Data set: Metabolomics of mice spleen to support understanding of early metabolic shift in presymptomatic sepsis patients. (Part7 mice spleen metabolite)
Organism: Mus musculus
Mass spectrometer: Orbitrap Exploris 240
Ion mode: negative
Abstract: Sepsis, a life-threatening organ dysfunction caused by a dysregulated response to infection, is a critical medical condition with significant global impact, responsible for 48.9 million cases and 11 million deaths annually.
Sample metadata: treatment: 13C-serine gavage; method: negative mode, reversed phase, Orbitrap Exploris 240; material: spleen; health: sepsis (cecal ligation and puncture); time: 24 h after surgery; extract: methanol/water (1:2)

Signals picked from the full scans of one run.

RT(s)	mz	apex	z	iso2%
265	189.940	8.0e4	-	-
265	425.922	8.0e4	-	-
265	130.087	6.5e4	-	-
265	302.136	5.4e5	-	-
265	215.104	5.0e5	1	39
265	324.989	4.0e5	-	-
265	89.024	3.9e5	-	-
265	323.113	2.7e5	-	-
265	229.083	1.6e5	-	-
265	315.968	1.1e5	-	-
265	305.939	9.3e4	-	-
265	370.994	7.5e4	-	-
265	255.110	7.4e4	-	-
266	359.230	1.3e5	-	-
266	386.113	7.6e4	-	-
266	359.157	6.5e4	-	-
267	231.099	4.8e5	1	-
267	349.987	4.0e5	-	-
267	213.088	2.6e5	-	-
267	339.959	2.3e5	-	-
267	329.930	1.4e5	-	-
267	331.927	9.0e4	-	-
267	116.072	8.7e4	-	-
267	304.990	7.4e4	-	-
267	303.982	7.3e4	-	-
267	341.955	7.0e4	-	-
267	512.081	6.9e4	-	-
267	653.317	5.4e5	1	-
267	173.093	2.2e5	-	-
267	217.083	2.2e5	-	-
267	185.057	6.5e4	-	-
268	364.003	5.4e5	1	-
268	353.974	3.1e5	-	-
268	316.036	2.6e5	-	-
268	306.008	2.3e5	-	-
268	343.946	1.5e5	-	-
268	274.105	1.4e5	-	-
268	355.971	1.0e5	-	-
268	490.119	9.3e4	-	-
268	345.942	9.2e4	-	-
268	308.977	8.9e4	-	-
268	317.998	8.6e4	-	-
268	343.210	8.0e4	-	-
268	344.954	7.1e4	-	-
268	319.006	7.0e4	-	-
269	135.902	4.3e5	-	-
269	126.881	1.5e5	-	-
269	180.900	1.4e5	-	-
269	170.871	1.2e5	-	-
269	128.878	8.5e4	-	-
269	408.086	6.7e4	-	-
269	332.147	2.3e5	-	-
269	134.865	1.8e5	-	-
269	136.910	1.7e5	-	-
269	258.182	1.0e5	-	-
269	172.868	8.1e4	-	-
269	386.241	6.6e4	-	-
270	316.163	4.4e5	1	-
270	354.178	3.3e5	-	-
270	346.056	1.3e5	-	-
270	343.995	1.2e5	-	-
270	360.141	8.9e4	-	-
271	665.064	2.7e5	1	38
271	329.220	1.4e5	-	-
271	257.078	1.4e5	-	-
271	376.003	1.2e5	-	-
271	365.974	1.2e5	-	-
271	260.125	1.2e5	-	-
271	664.057	9.3e4	-	-
271	633.127	8.0e4	-	-
271	247.094	3.3e5	-	-
271	162.839	3.2e5	-	-
271	160.842	3.2e5	-	-
271	132.868	2.5e5	-	-
271	247.962	1.8e5	-	-
271	237.934	1.5e5	-	-
271	103.040	1.2e5	-	-
271	155.874	1.2e5	-	-
271	164.836	9.7e4	-	-
271	187.861	8.2e4	-	-
271	183.848	7.9e4	-	-
271	136.863	7.1e4	-	-
271	339.838	6.7e4	-	-
272	456.221	2.4e5	1	-
272	215.868	2.3e5	-	-
272	125.873	1.9e5	-	-
272	244.130	1.8e5	1	-
272	217.866	1.4e5	-	-
272	127.870	1.2e5	-	-
272	197.902	9.4e4	-	-
272	287.136	8.2e4	-	-
272	219.845	7.8e4	-	-
272	423.247	6.7e4	-	-
273	225.897	5.2e5	1	31
273	429.247	4.2e5	1	-
273	373.209	1.9e5	1	-
273	387.225	1.8e5	-	-
273	248.925	1.5e5	-	-
273	137.899	1.4e5	-	-
273	344.031	1.1e5	-	-
273	334.002	6.6e4	-	-
273	296.956	4.0e5	-	-
273	313.959	2.9e5	-	-
273	108.020	2.8e5	-	-
273	286.141	2.7e5	1	-
273	152.023	1.6e5	-	-
273	286.928	1.1e5	-	-
273	337.960	1.0e5	-	-
273	276.899	9.1e4	-	-
273	250.951	8.6e4	-	-
273	303.930	8.3e4	-	-
274	414.283	1.8e5	1	-
274	700.383	1.7e5	-	-
274	239.903	1.6e5	-	-
274	261.109	7.1e4	-	-
274	341.954	7.1e4	-	-
275	288.120	2.3e5	-	-
275	358.070	7.4e4	-	-
275	376.057	1.5e5	-	-
275	345.214	1.4e5	-	-
275	356.000	9.3e4	-	-
276	187.109	5.2e5	-	-
276	302.045	3.0e5	1	-
276	407.052	1.5e5	1	-
276	331.061	1.3e5	-	-
276	564.092	9.2e4	-	-
276	152.035	9.1e4	-	-
276	528.117	8.4e4	-	-
276	381.039	7.4e4	-	-
276	372.225	7.3e4	-	-
277	200.056	5.5e5	1	-
277	367.927	4.9e5	1	72
277	342.987	4.2e5	-	-
277	540.044	2.7e5	-	-
277	359.031	2.5e5	-	-
277	111.020	2.3e5	-	-
277	338.184	2.3e5	-	-
277	383.990	1.9e5	-	-
277	576.021	1.6e5	-	-
277	488.917	1.4e5	-	-
277	110.025	1.2e5	-	-
277	459.257	1.1e5	-	-
277	333.094	8.9e4	-	-
277	386.241	7.7e4	-	-
277	199.072	7.7e4	-	-
277	153.030	7.6e4	-	-
277	331.036	7.4e4	-	-
277	332.959	7.3e4	-	-
277	403.904	6.9e4	-	-
277	377.956	5.5e5	1	30
277	275.089	5.3e5	-	-
277	336.060	3.7e5	-	-
277	359.109	1.5e5	-	-
277	155.874	1.5e5	-	-
277	129.019	7.9e4	-	-
277	329.184	6.9e4	-	-
277	385.990	6.8e4	-	-
278	103.040	2.0e5	-	-
278	364.003	1.8e5	-	-
278	329.219	1.2e5	-	-
278	353.975	1.1e5	-	-
278	343.946	8.2e4	-	-
279	589.322	1.5e5	-	-
279	283.070	6.7e4	-	-
279	344.031	3.4e5	-	-
279	345.039	2.3e5	-	-
279	201.124	2.0e5	-	-
279	334.003	1.4e5	-	-
279	436.093	1.4e5	-	-
279	130.087	1.3e5	-	-
279	369.979	1.2e5	-	-
279	387.225	1.0e5	-	-
279	489.184	9.5e4	-	-
279	347.039	8.9e4	-	-
279	371.082	6.8e4	-	-
280	302.136	3.8e5	-	-
280	274.141	1.6e5	-	-
280	757.915	1.6e5	-	-
280	162.023	1.5e5	-	-
280	406.093	1.0e5	-	-
280	371.242	6.6e4	-	-
281	403.068	5.5e5	-	-
281	393.040	3.6e5	1	32
281	372.139	3.5e5	-	-
281	383.011	1.9e5	1	-
281	358.071	1.7e5	-	-
281	260.940	1.0e5	-	-
281	286.888	9.4e4	-	-
281	250.911	7.9e4	-	-
281	348.042	6.5e4	-	-
281	315.167	1.9e5	-	-
281	902.434	1.6e5	-	-
281	596.295	1.3e5	-	-
282	263.071	4.6e5	1	-
282	245.060	3.9e5	1	-
282	404.205	2.9e5	-	-
282	464.988	2.3e5	-	-
282	332.146	1.8e5	-	-
282	415.145	1.3e5	-	-
282	337.129	1.1e5	-	-
